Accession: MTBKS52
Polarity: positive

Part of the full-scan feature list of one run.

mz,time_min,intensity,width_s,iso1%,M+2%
700.622,16.90,4.0e1,10,-,-
577.510,16.90,3.6e1,3,-,-
685.589,16.90,3.0e1,6,-,-
498.860,16.90,1.1e1,4,-,-
678.618,16.90,5.9e1,4,-,-
595.556,16.90,5.3e1,7,-,-
644.568,16.90,5.1e1,3,-,-
540.522,16.90,4.6e1,5,-,-
631.552,16.90,4.2e1,7,-,-
129.993,16.90,4.1e1,14,-,-
427.266,16.90,3.9e1,3,-,-
549.478,16.90,3.5e1,22,-,-
551.497,16.90,3.1e1,5,-,-
637.585,16.91,5.3e1,6,-,-
524.481,16.91,4.9e1,10,-,-
536.491,16.91,4.5e1,6,-,-
687.606,16.91,3.1e1,7,-,-
146.987,16.91,2.1e1,3,-,-
616.542,16.92,5.0e1,6,-,-
663.600,16.92,5.0e1,7,-,-
645.551,16.92,4.3e1,5,-,-
509.454,16.92,2.0e1,4,-,-
498.860,16.92,1.1e1,4,-,-
659.578,16.93,4.6e1,4,-,-
562.487,16.93,4.6e1,4,-,-
561.477,16.93,3.5e1,6,-,-
642.542,16.93,3.3e1,7,-,-
572.483,16.93,3.3e1,7,-,-
512.488,16.93,3.2e1,11,-,-
738.623,16.93,2.1e1,5,-,-
713.605,16.94,2.4e1,4,-,-
520.455,16.94,2.2e1,7,-,-
638.607,16.95,5.8e1,6,-,-
700.605,16.95,5.2e1,8,-,-
538.494,16.95,4.8e1,6,-,-
587.488,16.95,3.0e1,4,-,-
598.605,16.95,2.1e1,4,-,-
731.672,16.95,2.0e1,4,-,-
182.194,16.95,1.6e1,4,-,-
103.963,16.95,1.6e1,5,-,-
609.562,16.95,5.2e1,4,-,-
665.605,16.95,3.5e1,3,-,-
419.291,16.95,3.2e1,6,-,-
740.633,16.95,2.5e1,7,-,-
736.644,16.95,2.5e1,4,-,-
197.976,16.95,1.3e1,7,-,-
551.506,16.96,3.6e1,4,-,-
690.634,16.97,4.9e1,5,-,-
469.890,16.97,2.0e1,4,-,-
555.531,16.97,1.8e1,5,-,-
697.603,16.98,5.0e1,4,-,-
593.369,16.98,4.9e1,4,-,-
698.600,16.98,4.2e1,7,-,-
739.637,16.98,1.9e1,4,-,-
659.566,16.99,3.2e1,5,-,-
504.411,16.99,1.5e1,5,-,-
339.498,17.00,5.7e1,2,-,-
338.768,17.00,5.5e1,2,-,-
821.473,17.00,2.2e1,4,-,-
960.499,17.01,3.4e1,10,-,-
186.147,17.01,1.4e1,4,-,-
625.612,17.01,3.5e1,4,-,-
548.488,17.02,4.6e1,4,-,-
673.600,17.02,4.5e1,5,-,-
615.530,17.02,4.3e1,4,-,-
730.668,17.02,3.6e1,4,-,-
583.565,17.02,2.9e1,3,-,-
779.419,17.02,1.7e1,5,-,-
961.517,17.02,1.5e1,4,-,-
702.630,17.03,5.8e1,8,-,-
591.526,17.03,5.7e1,9,-,-
549.478,17.03,4.7e1,7,-,-
654.583,17.03,4.3e1,4,-,-
508.458,17.03,3.3e1,7,-,-
573.467,17.03,3.2e1,7,-,-
304.964,17.03,2.9e1,3,-,-
623.586,17.04,5.5e1,8,-,-
656.561,17.04,5.5e1,7,-,-
605.538,17.04,5.4e1,18,-,-
273.164,17.04,5.4e1,5,-,-
637.584,17.04,4.9e1,3,-,-
659.585,17.04,4.7e1,5,-,-
603.507,17.04,4.7e1,5,-,-
553.513,17.04,4.1e1,7,-,-
714.630,17.04,3.7e1,3,-,-
736.673,17.04,3.6e1,3,65,-
701.615,17.04,3.2e1,5,-,-
789.443,17.04,2.4e1,3,-,-
619.388,17.04,1.4e1,4,-,-
651.607,17.05,5.7e1,5,-,-
572.479,17.05,4.2e1,4,-,-
532.444,17.05,3.4e1,7,-,-
469.900,17.05,3.0e1,4,-,-
528.518,17.05,2.2e1,5,-,-
611.461,17.05,1.9e1,6,-,-
514.509,17.05,1.3e1,3,-,-
577.507,17.06,5.8e1,10,-,-
548.477,17.06,4.9e1,10,-,-
617.540,17.06,4.9e1,5,-,-
563.491,17.06,4.3e1,10,-,-
575.482,17.06,3.8e1,9,-,-
496.453,17.06,3.6e1,19,45,-
760.673,17.06,3.1e1,5,-,-
492.411,17.06,2.9e1,4,-,-
693.547,17.06,2.7e1,3,-,-
516.403,17.06,1.5e1,6,-,-
526.497,17.06,5.7e1,8,-,-
663.600,17.06,5.4e1,4,-,-
730.645,17.06,5.2e1,5,-,-
714.616,17.06,4.4e1,6,-,-
738.639,17.06,3.3e1,7,-,-
627.522,17.06,3.3e1,4,-,-
229.135,17.06,3.2e1,11,-,-
146.984,17.06,3.1e1,18,-,-
102.133,17.06,2.8e1,28,-,-
102.099,17.06,2.7e1,4,-,-
767.435,17.06,1.8e1,4,-,-
197.967,17.06,1.4e1,3,-,-
670.575,17.07,5.8e1,9,-,-
644.567,17.07,5.7e1,6,-,-
581.538,17.07,5.1e1,21,-,-
512.483,17.07,3.9e1,8,-,-
766.495,17.07,3.6e1,4,-,-
533.444,17.07,3.3e1,6,-,-
584.563,17.07,3.2e1,8,-,-
362.912,17.07,3.1e1,4,-,-
506.439,17.07,2.7e1,2,-,-
401.918,17.07,2.5e1,10,-,-
725.644,17.07,2.2e1,3,-,-
613.610,17.07,1.7e1,7,-,-
666.764,17.07,1.3e1,5,-,-
661.595,17.08,4.9e1,9,-,-
186.147,17.08,3.0e1,4,-,-
487.336,17.08,2.3e1,5,-,-
600.514,17.09,5.3e1,7,-,-
665.429,17.09,2.4e1,4,-,-
695.441,17.09,2.3e1,3,-,-
484.457,17.09,2.0e1,5,-,-
275.155,17.09,1.8e1,4,-,-
493.430,17.09,1.4e1,4,-,-
129.990,17.10,4.6e1,7,-,-
553.504,17.10,4.4e1,7,-,-
641.523,17.10,3.5e1,5,-,-
546.456,17.10,3.4e1,4,-,-
498.480,17.10,2.9e1,4,-,-
713.624,17.10,2.5e1,3,-,-
440.929,17.10,1.5e1,4,-,-
801.492,17.11,4.5e1,7,-,-
732.660,17.11,4.4e1,5,-,-
587.490,17.11,4.1e1,5,-,-
569.434,17.11,1.9e1,4,-,-
710.475,17.11,1.9e1,4,-,-
517.393,17.11,1.6e1,4,-,-
677.609,17.12,5.7e1,5,-,-
716.642,17.12,5.6e1,3,-,-
629.533,17.12,4.6e1,12,-,-
689.613,17.12,4.4e1,10,-,-
215.125,17.12,3.4e1,8,-,-
545.436,17.12,2.7e1,8,-,-
775.726,17.12,1.8e1,4,-,-
642.551,17.12,4.9e1,5,-,-
728.645,17.12,4.2e1,5,-,-
570.548,17.12,3.8e1,5,-,-
684.158,17.12,3.7e1,10,-,-
509.459,17.12,2.0e1,3,-,-
326.866,17.12,1.9e1,4,-,-
103.961,17.12,1.8e1,11,-,-
524.474,17.13,5.6e1,4,-,-
657.558,17.13,5.0e1,11,-,-
589.496,17.13,5.0e1,4,-,-
741.636,17.13,1.6e1,4,-,-
673.590,17.14,5.6e1,10,-,-
567.528,17.14,5.4e1,10,-,-
682.601,17.14,5.1e1,5,-,-
551.497,17.14,4.9e1,11,-,-
553.520,17.14,4.9e1,6,-,-
683.577,17.14,4.6e1,7,-,-
522.467,17.14,4.3e1,7,-,-
534.463,17.14,4.3e1,6,-,-
542.529,17.14,3.2e1,4,-,-
469.892,17.14,3.1e1,7,-,-
772.670,17.14,2.5e1,7,-,-
537.892,17.14,1.9e1,5,-,-
721.725,17.14,1.8e1,3,-,-
704.632,17.15,5.6e1,6,-,-
614.515,17.15,5.6e1,15,-,-
575.489,17.15,5.1e1,6,-,-
443.304,17.15,4.9e1,4,-,-
583.574,17.15,3.3e1,6,-,-
492.420,17.15,2.8e1,4,-,-
499.481,17.15,1.2e1,2,-,-
734.690,17.16,5.1e1,3,-,-
671.566,17.16,5.0e1,4,-,-
669.573,17.16,3.6e1,6,-,-
508.464,17.16,3.4e1,3,-,-
711.615,17.16,3.0e1,4,-,-
521.447,17.16,2.8e1,4,-,-
523.464,17.16,2.7e1,9,-,-
713.599,17.16,2.6e1,2,-,-
673.845,17.16,2.0e1,3,-,-
